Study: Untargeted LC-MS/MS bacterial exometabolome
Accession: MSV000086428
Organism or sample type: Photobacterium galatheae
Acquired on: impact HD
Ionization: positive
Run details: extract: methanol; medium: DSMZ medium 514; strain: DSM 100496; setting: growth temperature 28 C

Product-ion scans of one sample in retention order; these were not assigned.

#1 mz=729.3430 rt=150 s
above 25% of base peak: 187.0796 244.1074 286.0857 318.1142 373.1235 433.1675 458.2170 729.3451
5-25%: 86.0125 127.0478 132.0280 155.0478 171.0459 173.0619 189.0595 201.0609 260.1041 263.0862 287.0889 355.1115 371.1812 374.1291 384.2138 412.2124 413.1954 486.2165 525.2266 543.2386

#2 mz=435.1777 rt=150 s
above 25% of base peak: 322.1225 435.1774
5-25%: 86.0137 86.0491 102.0111 110.0284 120.0410 129.0642 132.0277 136.0374 154.0145 155.0481 156.0448 190.0276 209.0280 231.0899 276.1133 304.1124 323.1258
below 5%: 116.0316 173.0609 175.0888 181.0689 189.0640 199.0833 215.0902 253.1071 261.1042

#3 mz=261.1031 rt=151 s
above 25% of base peak: 120.0409 170.0377
5-25%: 67.9972 86.0126 98.9310 103.0105 121.0442 160.0791 170.0651 187.0944 215.0927 261.1032
below 5%: 91.0078 114.0142 116.9455 131.0114 134.9582 148.0407 152.0235 158.0623 169.0298 171.0398 197.0795 233.1048

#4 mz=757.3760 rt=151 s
above 25% of base peak: 286.0847 527.2438 626.3157 757.3768
5-25%: 132.0280 171.0450 189.0588 213.0965 229.0937 261.1037 286.1238 357.1637 371.1808 385.1609 399.1777 438.1880 456.2036 470.2524 496.2793 498.2519 499.2485 528.2453 555.2739 598.3176 599.3218 627.3152 658.3046 659.3085

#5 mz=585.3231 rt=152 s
above 25% of base peak: 173.0614 286.1221
5-25%: 116.0299 143.0456 171.0452 201.0968 287.1249 585.3229
below 5%: 86.0123 86.0487 173.0972 183.0837 189.0579 261.1039 282.1633 288.1276 385.1980

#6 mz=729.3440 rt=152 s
above 25% of base peak: 86.0473 110.0293 127.0477 129.0642 132.0279 136.0376 155.0481 156.0446 171.0443 173.0613 187.0782 189.0590 201.0969 221.0702 229.0945 244.1090 261.1039 282.1621 286.0855 286.1219 318.1146 336.1060 373.1243 415.2469 470.2194 729.3438
5-25%: 468.2761 519.7332

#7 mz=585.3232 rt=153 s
above 25% of base peak: 286.1221
5-25%: 116.0295 143.0453 171.0451 173.0616 183.0829 282.1629 287.1257 585.3248
below 5%: 70.0135 72.0296 86.0123 86.0496 120.0405 127.0482 132.0284 155.0479 172.0487 173.0983 174.0648 189.0579 201.0975 260.1046 261.1046 385.1993

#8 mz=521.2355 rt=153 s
above 25% of base peak: 261.1034
5-25%: 86.0127 120.0402 155.0477 156.0442 187.0899 215.0932 262.1068
below 5%: 110.0284 127.0491 129.0630 132.0273 136.0297 171.0466 181.0683 189.0589 197.1004 199.0794 216.0926 218.0310 227.0767 229.0951 231.0895 233.1062 234.1087 243.0912 263.1091 518.2571

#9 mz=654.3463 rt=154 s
above 25% of base peak: 155.0482 229.0948 286.1224
5-25%: 70.0132 86.0491 127.0482 132.0275 156.0454 183.1199 187.0793 189.0578 230.0975 238.0976 256.1087 260.1028 261.1031 287.1255 337.0917 341.2057 357.1643 369.1985 398.2281 408.2133 426.2258 496.2704 523.2842 652.2885 654.3477

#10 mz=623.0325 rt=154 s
above 25% of base peak: 477.9836 540.0028 558.0142 623.0318
5-25%: 331.9388 351.9463 393.9607 413.9689 415.9626 455.9804 475.9871 541.0059
below 5%: 189.0589 289.9230 395.9551 457.9779 478.9839

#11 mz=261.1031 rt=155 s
above 25% of base peak: 120.0407 170.0372
5-25%: 86.0125 98.9310 103.0105 114.0138 121.0440 160.0792 170.0644 187.0942 215.0930 261.1029
below 5%: 67.9972 91.0075 116.9457 131.0113 134.9596 148.0414 152.0249 158.0630 169.0284 171.0394 233.1068

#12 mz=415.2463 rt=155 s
above 25% of base peak: 72.0295 86.0488 116.0295 132.0277 159.0808 173.0978 183.0835 201.0968 282.1643
5-25%: 70.0138 84.0323 86.0123 120.0405 129.0639 136.0392 141.0661 155.0829 184.0867 187.0784 202.0993 215.1138 254.1643 261.1057 288.0919 317.0694 333.0386 335.0782 377.0912

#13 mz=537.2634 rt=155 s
above 25% of base peak: 169.1024 173.0613 266.0945 337.1736 365.1716
5-25%: 70.0135 86.0485 110.0292 116.0293 120.0405 127.0473 132.0275 136.0385 155.0484 170.1060 174.0654 189.0593 193.0693 197.1003 229.0962 238.0954 242.1259 261.1044 267.0950 280.0792 338.1782 394.2000 422.1958

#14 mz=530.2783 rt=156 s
above 25% of base peak: 86.0488 132.0278 229.0945 258.1237 286.1218 371.2174
5-25%: 86.0128 143.0825 154.1249 155.0481 171.0811 173.0251 183.0827 189.0580 201.0979 229.1295 240.1111 241.0981 245.1284 259.1283 261.1038 287.1249 297.1638 353.2050 372.2228 399.2129 419.1816 530.2773

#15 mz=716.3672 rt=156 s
above 25% of base peak: 417.1719
5-25%: 132.0269 155.0473 187.0798 189.0592 229.0953 261.1062 263.0864 286.1214 318.1137 320.1136 353.1698 418.1733 419.1720 716.3634
below 5%: 86.0129 156.0428 171.0458 173.0617 183.0813 199.0814 201.0975 227.0761 244.1058 282.1641 516.2480 713.3732 714.3617

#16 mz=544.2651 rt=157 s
above 25% of base peak: 132.0277
5-25%: 86.0125 86.0487 129.0636 133.0312 173.0612 201.0602 245.1273 299.1539 386.1932 464.7352 544.2656
below 5%: 84.0327 145.0251 186.0956 258.1238 261.1027 283.0877 286.1226 422.1889 458.1826 465.2367 478.7334 501.2270

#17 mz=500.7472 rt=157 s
above 25% of base peak: 132.0277
5-25%: 86.0125 86.0487 129.0631 133.0309 186.0947 261.1036 286.1224 299.1549 414.1897 421.2163 471.2166 500.7476
below 5%: 84.0325 143.0470 143.0814 171.0452 173.0608 188.0745 245.1272 258.1246 300.1575 327.1516 378.6702 412.2118 421.7195 435.2166 458.1823

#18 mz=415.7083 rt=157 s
above 25% of base peak: 132.0277
5-25%: 84.0323 86.0125 86.0485 129.0639 133.0316 258.1256 286.1236 312.1761 333.0388 335.0781
below 5%: 116.0293 120.0402 143.0822 145.0248 169.1382 201.0961 209.0650 226.0945 229.1317 240.1107 241.0968 244.1080 301.1343 317.0655 368.2178 377.0919 386.2314

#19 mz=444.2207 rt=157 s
above 25% of base peak: 132.0276
5-25%: 86.0125 86.0485 129.0640 133.0308 186.0951 286.1219
below 5%: 70.0136 84.0329 116.0288 127.0111 127.0485 136.0387 141.0655 143.0826 145.0255 171.0813 173.0254 189.0591 222.1081 237.1356 238.0965 254.1663 258.1223 283.1206 301.1358 358.1602 410.1596

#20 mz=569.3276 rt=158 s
above 25% of base peak: 173.0612 270.1257
5-25%: 116.0297 155.0478 201.0969 271.1288 569.3290
below 5%: 70.0131 72.0297 127.0482 174.0645 183.0833 282.1635 369.2020

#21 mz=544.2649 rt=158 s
above 25% of base peak: 132.0277
5-25%: 86.0125 86.0489 129.0635 133.0307 173.0611 201.0600 299.1549 386.1925 464.7351
below 5%: 145.0248 186.0956 245.1276 286.1222 378.6700 422.1872 458.1789 465.2371 501.2335 544.2686

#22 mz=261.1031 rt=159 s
above 25% of base peak: 120.0406 170.0371
5-25%: 86.0129 98.9303 103.0106 114.0135 116.9448 121.0444 169.0292 170.0644 171.0409 233.1055 261.1038
below 5%: 131.0113 134.9590 142.0378 148.0407 157.9991

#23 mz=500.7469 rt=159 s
above 25% of base peak: 132.0279
5-25%: 86.0121 86.0491 129.0634 133.0316 186.0941 189.0589 199.0797 286.1228 299.1548 414.1891 421.2175 421.7166 435.2153 500.7478
below 5%: 84.0326 120.0406 143.0816 145.0260 171.0438 171.0813 229.0931 245.1271 261.1032 378.6698 396.1751 458.1829 471.2154

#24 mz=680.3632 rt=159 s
above 25% of base peak: 185.0623 229.0948 282.1270 342.1532 357.1288 367.2227 452.2440 531.2374 678.3120
5-25%: 120.0405 132.0275 155.0483 171.0447 183.1200 230.0976 233.1054 242.0919 245.0915 261.1053 286.1225 318.1301 361.1718 368.2263 389.1711 395.2191 504.2031 532.2415 680.3641

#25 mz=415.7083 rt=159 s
above 25% of base peak: 132.0277
5-25%: 84.0323 86.0125 86.0492 129.0637 133.0309 201.0951 229.1314 283.0826 286.1222 333.0387 335.0772 386.2310
below 5%: 70.0133 116.0296 141.0662 145.0253 197.1381 240.1124 244.1078 258.1229 282.1620 301.1348 312.1771 317.0697 359.0807 377.0939 396.2131

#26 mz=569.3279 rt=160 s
above 25% of base peak: 173.0612 270.1256
5-25%: 116.0297 155.0479 183.0836 201.0965 271.1289 569.3292
below 5%: 70.0134 72.0297 86.0492 127.0482 173.0968 174.0646 282.1630 369.2038

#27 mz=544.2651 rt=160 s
above 25% of base peak: 132.0277
5-25%: 86.0123 86.0489 129.0635 133.0314 173.0613 201.0600 299.1551
below 5%: 143.0813 155.0479 171.0458 186.0954 189.0584 245.1290 258.0897 258.1266 261.1023 283.0833 286.1215 337.0954 386.1953 414.1879 421.2139 458.1812 464.7368 465.2407 478.7333 501.2254

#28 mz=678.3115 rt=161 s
above 25% of base peak: 171.0458 229.0942 242.0915 261.1041 318.1294 357.1290 531.2367 678.3116
5-25%: 86.0127 120.0404 132.0281 155.0478 185.0634 233.1035 282.1263 286.1228 290.1173 342.1531 358.1302 361.1735 367.2224 389.1745 414.1524 452.2435 504.2044 532.2424 533.2367 660.2953

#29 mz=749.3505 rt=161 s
above 25% of base peak: 357.1257 602.2787 749.3508
5-25%: 120.0403 132.0271 155.0480 171.0453 189.0573 229.0970 233.1043 242.0929 244.1074 261.1030 318.1286 361.1712 372.1776 389.1699 414.1556 485.2297 504.2032 513.2271 561.2262 603.2837 632.3050 633.3053 660.2980 661.2996 747.3427

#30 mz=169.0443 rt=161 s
above 25% of base peak: 169.0443
5-25%: 115.0131 142.0293
below 5%: 116.0147 137.0689 140.0134 141.0204 143.0301 149.0733

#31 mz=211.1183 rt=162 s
above 25% of base peak: 70.0133 98.0151 138.0914 154.0397 183.1197 211.1189
5-25%: 86.0496 114.0507 153.0309 155.0450 155.1211
below 5%: 71.0167 110.0182 111.9835 113.0300 120.0412 121.0444 126.0401 127.0481 137.0332 139.0960 167.0297 182.0554 184.1231 185.0403 194.0889

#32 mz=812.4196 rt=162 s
above 25% of base peak: 681.3578 812.4199
5-25%: 132.0283 270.1247 283.1220 286.1216 368.2184 396.2144 471.2014 493.2358 511.2467 568.2721 635.3524 653.3630 654.3657 663.3467 682.3617 810.3897
below 5%: 173.0605 189.0598 397.2161 465.2393 494.2382 512.2512 545.2884 550.2608 664.3523 794.4089

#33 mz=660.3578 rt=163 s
above 25% of base peak: 86.0488 116.0297 143.0819 159.0804 171.0453 189.0591 228.0743 240.1123 246.0856 258.1240 315.1154 331.1849 339.1894 359.1803 396.1771 414.1903 428.2070 446.2195 499.2840 509.2689 517.2927 527.2792 545.2905
5-25%: 171.0831 300.1385 413.2312 528.2814 546.2945

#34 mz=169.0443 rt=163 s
above 25% of base peak: 169.0446
5-25%: 115.0131 142.0293
below 5%: 116.0146 140.0130 141.0214 149.0725 167.0285

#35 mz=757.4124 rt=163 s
above 25% of base peak: 132.0287 171.0439 189.0581 286.1228 325.1374 343.1487 485.2674 513.2622 598.3562 626.3519 757.4114
5-25%: 86.0490 136.0383 155.0476 227.1144 229.0933 244.1101 254.0928 272.1049 400.1726 438.2285 456.2054 456.2365 515.2072 599.3543 627.3533 628.2927 644.3245

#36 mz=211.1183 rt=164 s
above 25% of base peak: 70.0131 114.0503 138.0907 154.0396 183.1201 211.1185
5-25%: 71.9929 86.0483 98.0151 110.0176 119.0198 127.0483 153.0320 155.1198 166.0913 194.0888
below 5%: 71.0163 94.0198 111.9849 115.0532 126.0403 137.0342 139.0927 155.0422 167.0283 184.1262 185.0398 195.0644

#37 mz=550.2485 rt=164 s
above 25% of base peak: 136.0385 223.0835
5-25%: 137.0420 197.1010 205.0706 224.0870 225.0985 239.0804 312.1396 429.2054
below 5%: 86.0491 119.0087 177.0719 188.0419 222.0529 251.0815 294.1276 326.1222 430.2070 447.2186

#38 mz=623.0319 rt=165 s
above 25% of base peak: 477.9831 540.0030 558.0147 623.0327
5-25%: 270.1255 286.1227 289.9256 331.9394 351.9468 393.9600 413.9671 415.9644 455.9785 475.9864 541.0067
below 5%: 173.0612

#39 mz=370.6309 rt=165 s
above 25% of base peak: 98.9313 116.9455 132.0274 327.1075 345.1207
5-25%: 72.0301 84.0322 86.0148 86.0485 110.0304 116.0293 120.0396 127.0485 134.9596 136.0400 143.0807 155.0491 156.0449 193.0466 199.0811 242.0797 291.0971 303.1057 313.1186 314.0851 342.0831 346.1244 360.1010

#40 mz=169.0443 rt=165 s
above 25% of base peak: 169.0443
5-25%: 115.0129 142.0288
below 5%: 116.0144 117.0139 130.0280 140.0120 141.0194 143.0350 161.0137 167.0282

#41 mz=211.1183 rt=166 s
above 25% of base peak: 70.0134 98.0149 114.0499 138.0916 154.0398 211.1181
5-25%: 71.9927 86.0486 94.0201 110.0289 119.0208 127.0467 139.0948 153.0312 155.0457 155.1224 166.0904 183.1191 185.0417 194.0898 195.0620
below 5%: 111.9840 125.0321 130.0290 137.0347 184.1210 196.0651 209.1020

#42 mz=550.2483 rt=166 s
above 25% of base peak: 136.0387 223.0832
5-25%: 137.0417 197.1011 205.0709 224.0872 225.0982 239.0799 312.1409 429.2060
below 5%: 86.0493 91.0085 119.0081 120.0402 132.0269 173.0598 177.0721 188.0416 198.1053 251.0818 284.1428 294.1273 313.1428 326.1215 430.2050 447.2142

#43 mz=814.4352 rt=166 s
above 25% of base peak: 270.1258
5-25%: 155.0477 173.0613 246.0867 271.1291 396.1783 414.1893 428.2085 446.2192 499.2831 517.2946 527.2799 545.2894 546.2929 814.4357
below 5%: 86.0489 116.0292 136.0388 187.0780 189.0581 331.1857 359.1807 369.2018 415.1888 500.2790 509.2667 528.2856 812.4225

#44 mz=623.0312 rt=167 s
above 25% of base peak: 477.9836 540.0031 558.0142 623.0322
5-25%: 331.9396 351.9453 393.9600 413.9675 415.9649 455.9790 475.9882 541.0047
below 5%: 270.1259 289.9248 457.9746

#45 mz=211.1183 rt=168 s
above 25% of base peak: 70.0133 98.0150 114.0498 138.0909 154.0400 183.1196 211.1185
5-25%: 71.0174 71.9928 86.0485 110.0187 127.0479 139.0932 153.0319 155.0434 155.1210 166.0903 185.0423 194.0895
below 5%: 96.0369 97.0179 111.9849 125.0315 126.0398 137.0342 167.1224 184.1211 209.1016

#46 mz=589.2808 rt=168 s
above 25% of base peak: 86.0489 132.0273 132.0634 143.0821 145.0238 173.0248 189.0948 240.1116 258.1230 286.1225 304.1347
5-25%: 70.0135 120.0418 127.0114 171.0816 189.0572 201.0990 229.0952 241.1054 268.1097 305.1355 343.1466 417.2261 428.2435 456.2378 458.1818 587.2903 589.2854

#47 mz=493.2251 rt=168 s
above 25% of base peak: 86.0486 136.0386 165.0219 182.0513 197.1006 269.0939
5-25%: 70.0134 83.9956 84.0320 86.0123 110.0287 116.0285 120.0395 129.0650 132.0272 137.0424 155.0485 177.0719 183.0536 188.0424 201.0966 213.0996 223.0820 225.0989 229.0920 251.0816 312.1425 429.2062

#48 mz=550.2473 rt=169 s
above 25% of base peak: 136.0387 223.0833
5-25%: 70.0135 86.0125 86.0489 116.0296 120.0406 132.0273 137.0419 155.0485 159.0601 173.0606 177.0732 189.0583 197.1003 205.0684 225.0997 239.0797 270.1263 312.1403 337.0896 429.2065
below 5%: 127.0481 129.0649 224.0858 229.1320 251.0818 294.1288

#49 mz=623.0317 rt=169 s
above 25% of base peak: 477.9839 540.0024 623.0317
5-25%: 86.0491 120.0405 132.0276 177.0724 183.0829 201.0960 258.1239 275.0832 331.9381 351.9453 393.9612 413.9673 415.9640 455.9788 462.2285 475.9895 541.0043 558.0147
below 5%: 205.0721 279.1153 286.1248 315.1519 457.9774 490.2246

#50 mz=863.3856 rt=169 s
above 25% of base peak: 351.1165 397.1258 464.2077 482.2186 510.2156 567.2385 732.3237 863.3856
5-25%: 132.0277 225.0627 258.1237 279.1165 286.1207 369.1297 399.1783 415.1382 462.2279 483.2224 511.2195 528.2281 539.2433 568.2440 585.2521 686.3173 704.3289 714.3110 733.3292 734.3349

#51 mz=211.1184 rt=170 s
above 25% of base peak: 70.0129 98.0152 114.0500 138.0908 154.0401 183.1190 211.1187
5-25%: 71.9928 86.0501 110.0204 125.0320 153.0305 155.1204 161.0756 166.0896 167.0281 195.0623 209.1046
below 5%: 84.0335 104.9895 115.0511 127.0471 137.0335 139.0936 149.0744 156.0470 162.0759 194.0900
